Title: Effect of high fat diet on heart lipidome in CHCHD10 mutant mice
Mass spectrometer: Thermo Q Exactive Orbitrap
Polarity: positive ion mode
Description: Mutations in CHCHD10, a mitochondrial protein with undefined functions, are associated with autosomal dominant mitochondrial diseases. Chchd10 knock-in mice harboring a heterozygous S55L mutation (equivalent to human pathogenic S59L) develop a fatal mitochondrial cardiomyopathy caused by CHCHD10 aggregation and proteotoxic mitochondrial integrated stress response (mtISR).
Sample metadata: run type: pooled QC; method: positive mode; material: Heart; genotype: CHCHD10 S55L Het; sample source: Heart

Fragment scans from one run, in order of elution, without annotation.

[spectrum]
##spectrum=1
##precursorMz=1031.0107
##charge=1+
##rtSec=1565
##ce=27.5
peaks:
102.128 100

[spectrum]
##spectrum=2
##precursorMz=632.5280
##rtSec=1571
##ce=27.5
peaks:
60.081 3
102.128 100

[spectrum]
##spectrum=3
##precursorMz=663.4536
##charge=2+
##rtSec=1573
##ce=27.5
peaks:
102.128 6
341.304 13
342.308 7
384.774 7
399.761 6
412.768 20
427.756 9
439.201 16
454.817 15
469.806 6
495.265 100
496.863 13
511.852 14
538.911 13
539.913 6
551.328 80
607.390 31
620.898 7

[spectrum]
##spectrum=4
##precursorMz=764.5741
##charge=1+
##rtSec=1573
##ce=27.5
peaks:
60.081 3
102.128 100

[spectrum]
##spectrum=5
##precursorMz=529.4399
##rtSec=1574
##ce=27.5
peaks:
88.112 17
102.128 100

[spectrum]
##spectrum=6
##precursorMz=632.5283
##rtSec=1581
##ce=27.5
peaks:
102.128 100

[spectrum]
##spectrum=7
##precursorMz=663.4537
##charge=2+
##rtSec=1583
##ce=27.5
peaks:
91.809 7
341.304 14
342.309 7
412.769 20
413.770 7
427.756 9
439.202 12
454.816 18
455.816 7
469.806 7
495.265 100
496.860 13
511.849 10
538.911 15
539.912 9
551.328 85
607.392 38
620.901 13

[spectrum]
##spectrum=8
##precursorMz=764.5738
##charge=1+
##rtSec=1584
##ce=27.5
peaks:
60.081 3
102.128 100

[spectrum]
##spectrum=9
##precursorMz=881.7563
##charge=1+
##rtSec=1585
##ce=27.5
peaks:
67.055 11
71.086 16
81.070 14
83.086 13
85.101 13
95.085 17
102.128 18
123.116 13
161.203 10
197.081 16
218.973 10
478.839 11
567.419 12
577.515 19
581.536 16
599.500 19
708.700 11
881.758 100

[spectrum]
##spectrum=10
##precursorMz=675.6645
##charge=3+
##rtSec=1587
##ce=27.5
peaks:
57.034 48
57.070 85
69.070 24
71.086 100
81.070 23
83.085 72
85.101 86
91.811 35
97.101 71
102.128 18
111.117 64
425.826 23
466.873 17
467.868 19
675.662 67
1248.127 18
1534.393 16
1926.127 19

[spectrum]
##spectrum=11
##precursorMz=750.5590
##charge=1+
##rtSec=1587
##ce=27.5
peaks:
88.112 100
102.127 9

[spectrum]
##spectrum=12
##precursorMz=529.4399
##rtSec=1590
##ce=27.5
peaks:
88.112 11
102.128 100

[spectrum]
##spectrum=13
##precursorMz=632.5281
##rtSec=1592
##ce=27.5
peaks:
102.128 100

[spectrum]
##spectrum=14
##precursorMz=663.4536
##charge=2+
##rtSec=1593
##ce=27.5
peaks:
341.303 14
342.307 8
384.774 4
412.769 19
427.759 11
439.204 17
454.816 19
469.804 12
495.266 100
496.864 10
497.866 10
511.852 15
512.851 4
538.912 17
539.911 4
551.328 85
607.391 42
620.898 7

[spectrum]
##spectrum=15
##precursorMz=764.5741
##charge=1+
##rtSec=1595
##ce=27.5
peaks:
102.128 100

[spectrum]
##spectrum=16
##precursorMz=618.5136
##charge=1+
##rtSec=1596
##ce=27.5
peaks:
88.112 100
102.128 7

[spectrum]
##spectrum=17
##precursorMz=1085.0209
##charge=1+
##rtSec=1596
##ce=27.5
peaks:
57.070 36
71.086 60
81.070 67
95.085 100
97.101 69
344.030 48
575.501 76
603.540 49

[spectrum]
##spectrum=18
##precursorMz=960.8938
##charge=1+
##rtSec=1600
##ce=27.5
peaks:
74.096 4
102.128 100
103.131 4
264.937 3
396.211 4
548.475 3
711.394 3
875.541 4

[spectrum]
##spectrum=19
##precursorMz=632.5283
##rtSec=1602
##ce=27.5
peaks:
102.128 100

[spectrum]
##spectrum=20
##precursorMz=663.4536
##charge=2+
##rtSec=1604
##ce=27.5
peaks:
341.304 11
342.308 7
400.767 6
412.768 16
427.756 10
439.203 10
454.816 15
455.815 7
469.804 7
495.265 100
496.866 12
511.852 16
512.849 7
538.913 15
539.914 7
551.327 72
607.391 30
620.897 8

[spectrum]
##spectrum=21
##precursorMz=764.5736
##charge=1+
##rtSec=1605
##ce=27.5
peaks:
102.128 100

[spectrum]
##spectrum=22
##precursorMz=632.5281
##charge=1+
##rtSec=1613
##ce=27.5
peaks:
102.128 100

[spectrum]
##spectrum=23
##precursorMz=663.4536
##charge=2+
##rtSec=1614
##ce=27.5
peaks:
341.304 14
384.776 7
412.771 20
413.774 4
427.756 9
439.203 18
454.817 19
469.803 9
495.266 100
496.861 14
497.866 9
511.851 14
538.911 16
539.909 8
551.241 4
551.328 86
607.391 38
620.900 4

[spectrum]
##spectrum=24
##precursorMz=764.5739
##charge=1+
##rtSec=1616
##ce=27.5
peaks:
102.128 100

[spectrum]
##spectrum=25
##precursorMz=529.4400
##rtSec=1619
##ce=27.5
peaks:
88.112 12
102.128 100

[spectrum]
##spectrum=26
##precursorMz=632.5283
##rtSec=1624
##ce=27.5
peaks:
102.128 100

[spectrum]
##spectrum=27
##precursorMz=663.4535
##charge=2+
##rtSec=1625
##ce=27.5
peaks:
341.304 19
399.762 4
412.769 28
427.756 13
439.204 17
454.815 16
455.816 10
469.804 8
495.265 96
496.868 16
497.863 4
511.847 15
512.852 4
538.911 18
539.906 6
551.328 100
607.390 39
620.899 8

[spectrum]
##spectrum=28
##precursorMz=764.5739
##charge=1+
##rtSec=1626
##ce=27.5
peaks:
60.081 3
102.128 100

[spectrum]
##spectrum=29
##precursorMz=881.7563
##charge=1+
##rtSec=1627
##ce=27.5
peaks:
51.023 17
71.086 23
102.127 29
117.143 19
133.086 23
136.143 22
191.158 18
198.812 18
577.515 27
881.750 100

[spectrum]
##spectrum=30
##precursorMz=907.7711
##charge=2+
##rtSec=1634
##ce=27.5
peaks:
88.754 17
102.128 39
180.108 18
239.095 25
355.071 23
359.028 24
551.805 18
605.543 83
606.550 73
607.555 71
625.508 52
848.653 25
907.763 100
912.782 18
1613.070 22
1613.493 21
1669.911 23
1696.992 28

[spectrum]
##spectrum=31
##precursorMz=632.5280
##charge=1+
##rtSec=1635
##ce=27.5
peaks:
60.081 3
102.128 100

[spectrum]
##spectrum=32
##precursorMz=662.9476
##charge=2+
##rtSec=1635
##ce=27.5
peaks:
95.085 4
287.235 7
341.305 33
384.776 9
412.769 26
427.756 12
439.202 12
454.816 21
469.805 10
483.860 4
495.265 100
496.864 18
511.850 23
525.904 4
538.909 23
551.328 78
607.390 31
620.900 15

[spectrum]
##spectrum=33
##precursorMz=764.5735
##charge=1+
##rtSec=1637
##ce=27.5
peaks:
60.081 3
102.128 100

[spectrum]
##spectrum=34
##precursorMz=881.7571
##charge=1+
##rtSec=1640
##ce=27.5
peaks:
57.070 18
73.957 15
88.112 31
89.059 28
95.085 22
102.128 48
129.109 17
304.040 23
308.276 21
395.465 21
577.520 31
599.496 31
605.102 21
881.750 100

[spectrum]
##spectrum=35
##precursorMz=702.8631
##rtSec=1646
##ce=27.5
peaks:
89.060 3
90.976 9
158.964 16
184.073 4
226.951 100
362.926 6

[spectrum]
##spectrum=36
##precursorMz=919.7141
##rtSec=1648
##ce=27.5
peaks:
59.061 53
62.942 57
88.112 100
89.059 75
115.903 61
120.016 57
184.072 72
453.215 66
726.951 63

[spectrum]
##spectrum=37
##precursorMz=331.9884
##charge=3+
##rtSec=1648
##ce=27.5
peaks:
58.065 79
140.143 100
141.147 7
331.988 9
371.849 19
372.350 7
427.911 34
428.412 22
603.554 8
715.677 9
716.683 6

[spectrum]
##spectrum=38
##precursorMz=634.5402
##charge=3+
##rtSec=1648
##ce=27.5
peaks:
81.070 12
90.976 3
93.070 4
95.086 9
109.101 5
121.101 5
158.964 12
203.180 3
226.951 72
263.236 5
313.271 10
337.273 100
339.289 10
362.926 4
599.503 56
615.217 3
965.909 4
1204.803 3

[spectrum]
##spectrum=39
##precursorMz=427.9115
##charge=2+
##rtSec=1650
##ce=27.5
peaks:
53.624 8
58.066 65
66.710 10
80.855 10
88.112 12
90.025 11
91.810 26
116.451 11
138.963 10
140.143 100
159.858 9
163.286 11
179.859 12
216.442 10
371.849 12
427.909 24
603.557 16

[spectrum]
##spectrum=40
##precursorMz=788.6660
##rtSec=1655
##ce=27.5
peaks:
86.096 3
184.073 100
185.077 4

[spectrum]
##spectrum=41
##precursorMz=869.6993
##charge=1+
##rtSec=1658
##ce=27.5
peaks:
52.916 17
57.928 18
65.999 19
184.073 100
186.847 21
358.060 22
736.796 25
